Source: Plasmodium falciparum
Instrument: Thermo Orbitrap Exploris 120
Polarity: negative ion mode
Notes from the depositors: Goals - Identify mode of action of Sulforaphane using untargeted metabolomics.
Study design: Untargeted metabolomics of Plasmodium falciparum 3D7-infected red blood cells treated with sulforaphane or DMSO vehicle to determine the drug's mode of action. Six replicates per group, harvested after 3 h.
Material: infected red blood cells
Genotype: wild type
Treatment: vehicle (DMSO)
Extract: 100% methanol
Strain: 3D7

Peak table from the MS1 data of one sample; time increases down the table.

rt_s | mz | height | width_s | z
748 | 922.676 | 7.8e4 | 7 | -
748 | 593.917 | 7.6e4 | 8 | -
748 | 871.693 | 7.2e4 | 7 | -
749 | 670.755 | 7.8e5 | 13 | 1
749 | 376.865 | 6.5e5 | 24 | -
749 | 587.030 | 3.1e5 | 12 | -
749 | 723.737 | 3.0e5 | 10 | -
749 | 860.702 | 2.6e5 | 12 | -
749 | 743.732 | 1.8e5 | 10 | -
749 | 735.409 | 1.4e5 | 11 | -
749 | 818.711 | 1.4e5 | 14 | -
749 | 935.666 | 1.2e5 | 11 | -
749 | 796.715 | 1.2e5 | 8 | -
749 | 931.336 | 1.0e5 | 6 | -
749 | 700.088 | 1.0e5 | 11 | -
749 | 902.679 | 9.7e4 | 7 | -
749 | 805.698 | 9.1e4 | 7 | -
749 | 710.748 | 8.6e4 | 17 | -
749 | 898.685 | 7.4e4 | 7 | -
749 | 849.699 | 6.9e4 | 8 | -
750 | 396.861 | 7.7e5 | 21 | -
750 | 123.902 | 4.1e5 | 37 | -
750 | 608.790 | 3.3e5 | 20 | -
750 | 800.722 | 3.2e5 | 22 | -
750 | 429.847 | 2.8e5 | 25 | -
750 | 604.783 | 1.6e5 | 27 | -
750 | 757.400 | 1.4e5 | 13 | -
750 | 722.079 | 1.4e5 | 14 | -
750 | 667.438 | 1.4e5 | 9 | -
750 | 686.757 | 1.2e5 | 10 | -
750 | 847.363 | 1.1e5 | 4 | -
750 | 531.805 | 7.9e4 | 11 | -
750 | 664.766 | 7.4e4 | 7 | -
750 | 111.020 | 6.5e4 | 16 | -
750 | 641.776 | 6.1e5 | 22 | -
750 | 449.843 | 5.0e5 | 15 | -
750 | 694.758 | 4.8e5 | 19 | -
750 | 630.785 | 2.9e5 | 19 | -
750 | 882.684 | 1.9e5 | 11 | -
750 | 690.751 | 1.8e5 | 10 | -
